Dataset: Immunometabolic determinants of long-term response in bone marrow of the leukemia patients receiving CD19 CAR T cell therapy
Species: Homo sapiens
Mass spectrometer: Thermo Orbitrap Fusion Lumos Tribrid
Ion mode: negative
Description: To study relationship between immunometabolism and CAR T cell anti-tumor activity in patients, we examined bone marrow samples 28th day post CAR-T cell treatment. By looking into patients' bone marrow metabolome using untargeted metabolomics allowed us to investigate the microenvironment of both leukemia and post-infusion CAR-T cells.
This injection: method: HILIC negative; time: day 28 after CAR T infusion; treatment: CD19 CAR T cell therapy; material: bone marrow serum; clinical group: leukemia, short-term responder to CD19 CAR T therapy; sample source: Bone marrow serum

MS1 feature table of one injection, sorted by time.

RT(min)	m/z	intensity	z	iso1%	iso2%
9.42	378.0288	1.1e5	-	-	-
9.42	394.0057	9.5e4	-	-	-
9.42	143.0462	8.8e4	-	-	-
9.43	260.9985	1.2e6	1	5	8
9.43	120.0125	8.8e5	1	3	5
9.43	358.9641	1.8e5	1	13	21
9.43	74.0069	1.4e5	-	-	-
9.43	358.9760	9.2e4	-	-	-
9.43	501.0103	8.7e4	1	33	38
9.44	522.9927	7.9e4	1	29	-
9.45	321.0073	5.6e5	1	18	21
9.45	403.0105	1.2e5	1	25	22
9.46	166.9838	7.7e4	-	-	-
9.49	390.0416	2.9e5	-	-	-
9.49	390.0287	2.5e5	1	27	21
9.49	154.9474	7.4e4	-	-	-
9.49	412.0235	7.4e4	-	-	-
9.50	94.9806	1.8e5	-	-	-
9.51	447.0501	1.8e5	1	38	25
9.52	447.0635	2.0e5	-	-	-
9.52	158.9391	1.1e5	-	-	-
9.52	196.9944	8.5e4	-	-	-
9.53	116.9285	4.6e5	-	-	-
9.53	482.1027	2.8e5	-	-	-
9.55	182.0320	1.1e5	-	-	-
9.56	325.1846	1.4e5	-	-	-
9.56	242.8729	8.4e4	-	-	-
9.56	172.9580	3.3e5	-	-	-
9.57	236.9923	5.4e5	1	14	3
9.58	238.8701	1.3e5	-	-	-
9.59	345.0350	1.1e5	-	-	-
9.59	184.0103	9.3e4	-	-	-
9.60	343.0374	4.2e5	-	-	-
9.60	379.0042	3.7e5	1	39	31
9.60	142.0203	1.5e5	-	-	-
9.60	237.8713	1.4e5	-	-	-
9.60	178.9602	1.3e5	1	12	-
9.60	234.8723	1.1e5	-	-	-
9.60	320.9720	1.0e5	1	31	30
9.60	183.0160	7.6e4	-	-	-
9.61	203.0231	1.2e6	1	6	-
9.61	283.0286	6.1e5	1	17	14
9.61	303.0224	1.9e5	1	30	-
9.61	238.9814	1.8e5	1	15	16
9.61	231.9785	1.0e5	-	-	-
9.61	194.9888	8.2e4	-	-	-
9.61	323.1462	7.5e4	-	-	-
9.62	254.9486	1.6e5	-	-	-
9.63	260.9632	2.2e5	1	12	12
9.63	344.0387	1.5e5	-	-	-
9.63	365.0318	1.1e5	1	23	15
9.63	277.0353	8.7e4	1	20	-
9.63	239.8713	8.2e4	-	-	-
9.63	236.8705	7.4e4	-	-	-
9.64	240.8709	2.1e5	-	-	-
9.65	178.9728	9.6e4	-	-	-
9.65	238.9896	9.2e4	-	-	-
9.72	192.0232	1.2e5	-	-	-
9.75	73.0297	5.6e5	-	-	-
9.88	359.0149	9.4e5	1	20	-
9.88	336.9498	1.3e5	-	-	-
9.88	441.0182	1.2e5	1	26	15
9.90	89.0268	1.6e5	-	-	-
9.91	89.0262	2.1e5	-	-	-
9.92	121.0295	2.6e5	-	-	-
9.94	361.0126	1.2e5	-	-	-
9.94	276.9407	1.2e5	-	-	-
9.98	236.9482	1.1e5	-	-	-
10.00	517.0043	1.2e5	1	31	-
10.04	124.0404	1.5e5	1	7	-
10.04	113.0243	7.5e4	-	-	-
10.07	119.0170	2.4e5	-	-	-
10.11	215.9601	7.5e4	-	-	-
10.12	456.9958	3.9e5	-	-	-
10.12	352.9272	2.2e5	-	-	-
10.16	230.9802	1.5e5	-	-	-
10.20	220.9957	7.6e5	1	7	2
10.20	532.9818	6.9e5	1	16	5
10.20	390.9648	4.3e5	1	15	14
10.20	174.9925	3.7e5	-	-	-
10.20	202.9874	2.6e5	-	-	-
10.20	378.9852	2.1e5	-	-	-
10.20	208.9309	1.4e5	-	-	-
10.20	201.9575	1.3e5	-	-	-
10.20	614.9855	1.2e5	1	21	-
10.20	548.9543	7.5e4	1	22	-
10.21	73.0297	6.2e5	-	-	-
10.22	103.0403	3.3e5	-	-	-
10.27	247.0136	1.2e5	-	-	-
10.29	115.0400	1.9e5	-	-	-
10.34	293.0130	8.9e4	-	-	-
10.36	129.0557	2.4e5	-	-	-
10.39	299.0062	6.8e5	-	-	-
10.41	434.9304	7.6e4	-	-	-
10.56	112.9887	1.7e5	-	-	-
10.56	112.9891	1.4e5	-	-	-
10.64	129.0557	2.3e5	-	-	-
10.64	115.0400	1.9e5	-	-	-
10.65	75.0087	3.2e5	-	-	-
10.65	121.0295	2.4e5	-	-	-
10.71	210.9100	7.6e4	-	-	-
10.73	129.0557	2.3e5	-	-	-
10.79	119.0349	2.2e5	-	-	-
10.80	115.0400	1.9e5	-	-	-
10.85	276.9408	1.7e5	-	-	-
10.86	121.0295	2.5e5	-	-	-
10.89	103.0403	3.0e5	-	-	-
10.97	217.0125	9.9e4	-	-	-
11.02	121.0295	2.5e5	-	-	-
11.04	217.0088	9.4e4	-	-	-
11.07	103.0403	3.1e5	-	-	-
11.10	119.0349	2.2e5	-	-	-
11.23	381.0093	1.9e5	-	-	-
11.28	73.0297	5.9e5	-	-	-
11.36	121.0295	2.6e5	-	-	-
11.42	115.0400	2.1e5	-	-	-
11.43	122.0247	9.6e4	-	-	-
11.44	124.0404	1.5e5	-	-	-
11.48	119.0349	2.2e5	-	-	-
11.55	129.0557	2.5e5	-	-	-
11.57	234.9758	2.9e5	-	-	-
11.60	96.9698	2.4e5	-	-	-
11.61	129.0557	2.5e5	-	-	-
11.62	101.0244	3.0e5	-	-	-
11.63	103.0400	3.5e5	-	-	-
11.64	208.9210	7.5e4	-	-	-
11.67	121.0295	2.6e5	-	-	-
11.69	115.0400	2.1e5	-	-	-
11.69	141.0218	7.6e4	-	-	-
11.71	171.1027	3.0e5	-	-	-
11.71	314.9787	1.5e5	-	-	-
11.72	268.9421	3.0e5	-	-	-
11.77	119.0349	2.2e5	-	-	-
11.80	96.9698	2.8e5	-	-	-
11.85	121.0295	2.8e5	-	-	-
11.95	129.0557	2.7e5	1	8	-
11.98	248.9604	1.1e5	-	-	-
12.04	305.0232	1.1e5	-	-	-
12.05	89.0268	1.6e5	-	-	-
12.05	223.0200	1.2e5	-	-	-
12.07	112.9885	2.1e5	-	-	-
12.09	78.9590	1.9e5	-	-	-
12.11	119.0349	2.2e5	-	-	-
12.12	132.9962	7.3e4	-	-	-
12.13	195.0448	7.6e5	-	-	-
12.14	191.0198	7.6e5	-	-	-
12.18	129.0557	2.4e5	-	-	-
12.18	178.9727	1.3e5	-	-	-
12.19	132.8678	9.7e4	-	-	-
12.20	299.0298	1.1e5	-	-	-
12.20	127.0012	9.3e4	-	-	-
12.23	286.9507	1.1e5	-	-	-
12.23	213.0016	7.4e4	-	-	-
12.24	129.0557	2.3e5	-	-	-
12.29	171.0275	1.1e5	-	-	-
12.30	111.0088	7.4e4	-	-	-
12.33	295.0048	1.1e5	-	-	-
12.37	116.9287	1.0e6	-	-	-
12.48	273.8911	9.6e4	-	-	-
12.71	210.9736	7.3e4	-	-	-
12.87	272.8832	1.7e5	-	-	-
13.00	73.0294	8.3e5	-	-	-
13.01	336.9099	1.2e5	-	-	-
13.07	195.9058	1.1e5	-	-	-
13.08	194.9059	8.0e5	-	-	-
13.30	210.9315	3.0e5	-	-	-
13.30	288.9090	1.4e5	-	-	-
13.31	208.9346	7.2e5	-	-	-
13.38	250.9816	1.1e5	-	-	-
13.40	334.9386	2.7e5	-	-	-
13.40	293.8911	1.8e5	-	-	-
13.43	286.9120	3.2e5	-	-	-
13.48	312.8990	7.3e4	-	-	-
13.56	292.8915	8.9e5	-	-	-
13.56	310.9022	4.3e5	-	-	-
13.67	311.9017	9.7e4	-	-	-
13.74	434.8616	1.3e5	-	-	-
13.75	209.9341	8.2e4	-	-	-
13.76	370.8689	1.4e5	-	-	-
13.77	316.9272	1.5e5	-	-	-
13.77	294.8883	1.3e5	-	-	-
13.85	235.9536	8.1e4	-	-	-
14.16	316.9823	8.8e4	-	-	-
14.26	113.9942	8.6e4	-	-	-
14.33	113.9941	1.2e5	-	-	-
14.38	113.9942	1.2e5	-	-	-
14.63	119.0349	2.6e5	-	-	-
14.85	144.0455	7.3e5	-	-	-
14.87	73.0294	9.3e5	-	-	-
14.95	119.0169	1.2e6	-	-	-
14.95	94.9806	3.4e5	-	-	-
14.96	113.9942	2.7e5	-	-	-
14.97	158.9391	1.0e6	-	-	-
14.97	179.0381	4.0e5	-	-	-
14.98	155.0018	8.7e5	-	-	-
14.98	121.0295	6.8e5	-	-	-
14.98	129.0557	2.8e5	-	-	-
